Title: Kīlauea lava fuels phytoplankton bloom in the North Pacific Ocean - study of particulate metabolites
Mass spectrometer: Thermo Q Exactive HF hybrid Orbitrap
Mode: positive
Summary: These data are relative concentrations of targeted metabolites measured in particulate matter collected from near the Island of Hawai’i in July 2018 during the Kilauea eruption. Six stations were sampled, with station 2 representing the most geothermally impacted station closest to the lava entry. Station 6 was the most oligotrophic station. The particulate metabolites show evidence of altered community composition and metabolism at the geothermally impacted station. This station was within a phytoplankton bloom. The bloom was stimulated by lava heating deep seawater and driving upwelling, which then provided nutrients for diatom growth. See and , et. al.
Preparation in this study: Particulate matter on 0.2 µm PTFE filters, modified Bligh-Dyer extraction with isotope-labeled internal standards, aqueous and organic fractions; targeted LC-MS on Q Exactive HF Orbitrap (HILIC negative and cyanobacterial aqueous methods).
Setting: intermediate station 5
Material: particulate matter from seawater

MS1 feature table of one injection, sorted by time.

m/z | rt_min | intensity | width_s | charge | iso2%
260.2220 | 9.38 | 3.8e4 | 3 | - | -
307.2267 | 9.39 | 8.1e4 | 3 | - | -
197.1900 | 9.39 | 7.4e4 | 4 | - | -
265.1774 | 9.39 | 5.9e4 | 4 | - | -
288.2896 | 9.39 | 3.6e4 | 6 | - | -
322.1690 | 9.39 | 3.6e4 | 3 | - | -
243.1955 | 9.40 | 8.7e5 | 3 | 1 | -
225.1849 | 9.40 | 6.6e4 | 4 | - | -
289.2161 | 9.40 | 4.3e4 | 2 | - | -
188.5634 | 9.40 | 2.0e5 | 3 | - | -
202.6146 | 9.40 | 6.0e4 | 2 | - | -
119.0857 | 9.41 | 3.4e4 | 7 | - | -
156.9906 | 9.41 | 1.7e5 | 2 | - | -
194.0215 | 9.41 | 7.6e4 | 247 | - | -
396.9568 | 9.42 | 3.5e4 | 10 | - | -
101.7687 | 9.42 | 4.5e4 | 6 | - | -
102.3007 | 9.42 | 4.4e4 | 6 | - | -
95.0496 | 9.43 | 1.9e5 | 3 | - | -
141.9834 | 9.43 | 4.6e4 | 5 | - | -
107.0495 | 9.43 | 3.3e4 | 84 | - | -
95.5460 | 9.43 | 3.5e4 | 14 | - | -
111.0206 | 9.44 | 5.3e5 | 10 | - | -
94.5461 | 9.44 | 1.8e5 | 6 | - | -
156.9906 | 9.44 | 1.8e5 | 4 | - | -
288.2533 | 9.44 | 1.5e5 | 4 | 1 | -
111.5218 | 9.45 | 4.6e4 | 3 | - | -
144.9700 | 9.45 | 3.8e4 | 3 | - | -
188.5634 | 9.46 | 1.8e5 | 3 | - | -
288.2897 | 9.49 | 1.3e5 | 3 | - | -
244.2635 | 9.49 | 3.6e4 | 4 | - | -
138.9954 | 9.49 | 1.6e5 | 413 | - | -
220.0788 | 9.49 | 3.3e4 | 9 | - | -
188.5634 | 9.50 | 1.9e5 | 2 | - | -
323.2218 | 9.50 | 5.8e4 | 3 | - | -
209.1900 | 9.50 | 3.4e4 | 4 | - | -
321.2424 | 9.50 | 1.1e5 | 2 | - | -
122.5565 | 9.50 | 4.2e4 | 13 | - | -
144.9949 | 9.50 | 3.6e4 | 6 | - | -
158.0029 | 9.51 | 3.0e5 | 78 | - | -
239.1277 | 9.51 | 6.2e4 | 3 | - | -
102.0274 | 9.52 | 9.4e4 | 19 | - | -
227.2005 | 9.53 | 5.7e4 | 4 | - | -
129.5551 | 9.54 | 9.1e4 | 25 | - | -
122.5382 | 9.54 | 5.2e4 | 13 | - | -
141.9834 | 9.54 | 4.4e4 | 7 | - | -
169.0088 | 9.55 | 6.7e4 | 62 | - | -
211.1692 | 9.55 | 4.9e4 | 7 | - | -
222.6214 | 9.55 | 4.8e4 | 7 | - | -
95.0496 | 9.55 | 1.5e5 | 9 | - | -
218.1571 | 9.55 | 3.4e4 | 24 | - | -
156.9906 | 9.56 | 1.8e5 | 5 | - | -
333.2059 | 9.57 | 3.4e4 | 2 | - | -
119.0857 | 9.58 | 6.4e4 | 2 | - | -
437.1936 | 9.59 | 6.7e4 | 3 | - | -
99.0139 | 9.59 | 3.4e4 | 8 | - | -
432.2382 | 9.59 | 8.7e5 | 3 | 1 | 3
111.0205 | 9.59 | 5.1e5 | 3 | - | -
460.2694 | 9.59 | 4.0e5 | 3 | 1 | -
297.2424 | 9.59 | 8.1e4 | 4 | - | -
281.1383 | 9.59 | 6.7e4 | 3 | - | -
135.0805 | 9.59 | 3.7e4 | 6 | - | -
119.0857 | 9.60 | 9.5e4 | 3 | - | -
94.5460 | 9.61 | 1.9e5 | 16 | - | -
188.5634 | 9.61 | 1.7e5 | 6 | - | -
209.0767 | 9.61 | 9.3e4 | 17 | - | -
197.0202 | 9.61 | 7.7e4 | 51 | - | -
156.9906 | 9.62 | 1.8e5 | 2 | - | -
258.2792 | 9.63 | 2.1e5 | 4 | 1 | -
288.2897 | 9.64 | 1.4e5 | 3 | 1 | -
102.0917 | 9.64 | 7.8e4 | 10 | - | -
251.1642 | 9.64 | 6.8e4 | 3 | - | -
188.5634 | 9.65 | 1.9e5 | 6 | - | -
102.0273 | 9.65 | 8.5e4 | 9 | - | -
139.0072 | 9.65 | 3.5e4 | 4 | - | -
156.9906 | 9.65 | 1.8e5 | 2 | - | -
144.9943 | 9.65 | 4.6e4 | 6 | - | -
122.5569 | 9.65 | 4.4e4 | 2 | - | -
139.0294 | 9.65 | 3.6e4 | 11 | - | -
222.6196 | 9.66 | 6.1e4 | 15 | - | -
273.2060 | 9.66 | 3.3e4 | 2 | - | -
156.9840 | 9.66 | 6.7e5 | 659 | - | -
111.0205 | 9.67 | 4.7e5 | 6 | - | -
293.2110 | 9.68 | 6.0e4 | 4 | - | -
233.1900 | 9.69 | 5.8e4 | 5 | - | -
141.9834 | 9.69 | 5.2e4 | 8 | - | -
200.9911 | 9.69 | 4.6e4 | 6 | - | -
95.0496 | 9.69 | 1.3e5 | 1 | - | -
273.1849 | 9.70 | 3.9e4 | 3 | - | -
282.2063 | 9.70 | 4.0e4 | 4 | - | -
122.5568 | 9.71 | 3.8e4 | 6 | - | -
102.0917 | 9.72 | 7.7e4 | 6 | - | -
122.5385 | 9.72 | 4.4e4 | 6 | - | -
99.0140 | 9.72 | 4.2e4 | 2 | - | -
325.2009 | 9.72 | 6.2e4 | 3 | - | -
141.9832 | 9.72 | 3.5e4 | 2 | - | -
343.7719 | 9.72 | 3.3e4 | 5 | - | -
124.5437 | 9.73 | 4.3e5 | 316 | - | -
188.5634 | 9.73 | 1.8e5 | 10 | - | -
194.0097 | 9.73 | 3.4e4 | 7 | - | -
111.0235 | 9.73 | 3.4e4 | 5 | - | -
214.2530 | 9.74 | 8.1e4 | 4 | - | -
149.0597 | 9.75 | 7.6e4 | 4 | - | -
141.9833 | 9.75 | 3.7e4 | 3 | - | -
200.9912 | 9.75 | 4.2e4 | 13 | - | -
337.1045 | 9.75 | 3.4e4 | 3 | - | -
275.1641 | 9.76 | 4.5e4 | 3 | - | -
94.5460 | 9.76 | 1.9e5 | 15 | - | -
124.0413 | 9.78 | 1.1e5 | 61 | - | -
99.0140 | 9.78 | 3.8e4 | 4 | - | -
304.2846 | 9.79 | 4.5e4 | 3 | - | -
230.2479 | 9.79 | 3.4e5 | 3 | 1 | -
293.2111 | 9.79 | 7.4e4 | 3 | - | -
275.2007 | 9.81 | 5.4e4 | 3 | - | -
123.5453 | 9.81 | 1.4e5 | 307 | - | -
102.0917 | 9.81 | 7.2e4 | 5 | - | -
183.9885 | 9.82 | 4.6e4 | 22 | - | -
122.5566 | 9.82 | 4.5e4 | 6 | - | -
141.9835 | 9.82 | 4.7e4 | 6 | - | -
102.0916 | 9.84 | 6.7e4 | 2 | - | -
111.5380 | 9.84 | 5.4e4 | 9 | - | -
103.9559 | 9.84 | 2.2e5 | 159 | - | -
173.9160 | 9.85 | 7.5e4 | 393 | - | -
95.0496 | 9.85 | 1.2e5 | 1 | - | -
209.1536 | 9.87 | 3.5e4 | 11 | - | -
110.5206 | 9.88 | 2.0e5 | 440 | - | -
280.1908 | 9.88 | 1.9e5 | 3 | 1 | -
222.6187 | 9.88 | 6.1e4 | 17 | - | -
156.9906 | 9.88 | 1.8e5 | 7 | - | -
179.1430 | 9.88 | 3.6e4 | 3 | - | -
122.5362 | 9.89 | 4.7e4 | 45 | - | -
95.5460 | 9.89 | 3.4e4 | 22 | - | -
90.5074 | 9.89 | 3.3e4 | 15 | - | -
111.0236 | 9.89 | 3.4e4 | 6 | - | -
95.0496 | 9.90 | 1.4e5 | 4 | - | -
102.0430 | 9.90 | 4.0e4 | 3 | - | -
102.0917 | 9.90 | 7.8e4 | 4 | - | -
267.1719 | 9.90 | 3.3e4 | 3 | - | -
200.2009 | 9.91 | 4.7e4 | 4 | - | -
202.6147 | 9.91 | 3.6e4 | 1 | - | -
103.9559 | 9.92 | 2.2e5 | 5 | - | -
225.1849 | 9.92 | 5.4e4 | 4 | - | -
97.5148 | 9.92 | 4.7e4 | 3 | - | -
102.3007 | 9.92 | 3.6e4 | 6 | - | -
129.5357 | 9.93 | 3.3e4 | 19 | - | -
188.5634 | 9.94 | 2.0e5 | 3 | - | -
209.0767 | 9.94 | 8.6e4 | 7 | - | -
257.2111 | 9.94 | 3.7e4 | 3 | - | -
182.0403 | 9.94 | 3.3e4 | 22 | - | -
156.9906 | 9.94 | 1.7e5 | 5 | - | -
95.0496 | 9.94 | 1.4e5 | 2 | - | -
139.0069 | 9.94 | 3.7e4 | 4 | - | -
102.0257 | 9.95 | 5.6e4 | 20 | - | -
209.0365 | 9.96 | 4.7e4 | 58 | - | -
199.0076 | 9.96 | 3.5e4 | 72 | - | -
111.5222 | 9.96 | 5.5e4 | 31 | - | -
349.2141 | 9.97 | 5.7e4 | 5 | - | -
183.9883 | 9.97 | 3.4e4 | 1 | - | -
114.0174 | 9.97 | 3.4e4 | 18 | - | -
225.0294 | 9.98 | 2.4e5 | 473 | - | -
295.1905 | 9.98 | 1.5e5 | 3 | 1 | -
102.0409 | 9.98 | 9.5e4 | 22 | - | -
144.9940 | 9.98 | 4.4e4 | 13 | - | -
139.0284 | 9.98 | 3.9e4 | 7 | - | -
181.0414 | 9.98 | 3.5e4 | 92 | - | -
372.2745 | 9.98 | 3.4e4 | 2 | - | -
111.0205 | 9.98 | 5.1e5 | 29 | - | -
95.0496 | 9.98 | 1.5e5 | 4 | - | -
277.1799 | 9.98 | 1.2e5 | 3 | 1 | -
102.0275 | 9.98 | 9.2e4 | 5 | - | -
331.2033 | 9.98 | 6.5e4 | 7 | - | -
122.5384 | 9.98 | 5.3e4 | 16 | - | -
144.9705 | 9.98 | 5.0e4 | 8 | - | -
366.2407 | 9.99 | 8.6e4 | 3 | - | -
141.9835 | 9.99 | 4.7e4 | 11 | - | -
183.9880 | 9.99 | 3.7e4 | 2 | - | -
156.9907 | 9.99 | 1.6e5 | 2 | - | -
209.0767 | 10.01 | 9.5e4 | 5 | - | -
274.0355 | 10.01 | 5.1e4 | 3 | - | -
102.3007 | 10.02 | 3.7e4 | 16 | - | -
111.0236 | 10.02 | 3.5e4 | 7 | - | -
303.3087 | 10.03 | 5.0e4 | 3 | - | -
131.0350 | 10.04 | 4.0e4 | 12 | - | -
188.5634 | 10.04 | 1.8e5 | 4 | - | -
102.0917 | 10.04 | 7.6e4 | 8 | - | -
315.1955 | 10.04 | 7.0e4 | 3 | - | -
302.3053 | 10.05 | 2.1e5 | 4 | - | -
295.2268 | 10.05 | 7.3e4 | 6 | - | -
95.0496 | 10.05 | 1.3e5 | 5 | - | -
156.9906 | 10.06 | 1.9e5 | 2 | - | -
209.0427 | 10.07 | 2.5e5 | 469 | - | -
149.0233 | 10.07 | 4.3e5 | 5 | - | -
141.9835 | 10.07 | 4.7e4 | 10 | - | -
279.1591 | 10.08 | 1.4e5 | 4 | 1 | -
190.0499 | 10.08 | 5.9e4 | 6 | - | -
200.9913 | 10.08 | 4.9e4 | 11 | - | -
94.5460 | 10.09 | 1.9e5 | 11 | - | -
102.0917 | 10.09 | 7.7e4 | 3 | - | -
150.0267 | 10.09 | 4.6e4 | 5 | - | -
188.5634 | 10.10 | 1.9e5 | 3 | - | -
199.9880 | 10.11 | 7.1e5 | 3 | - | -
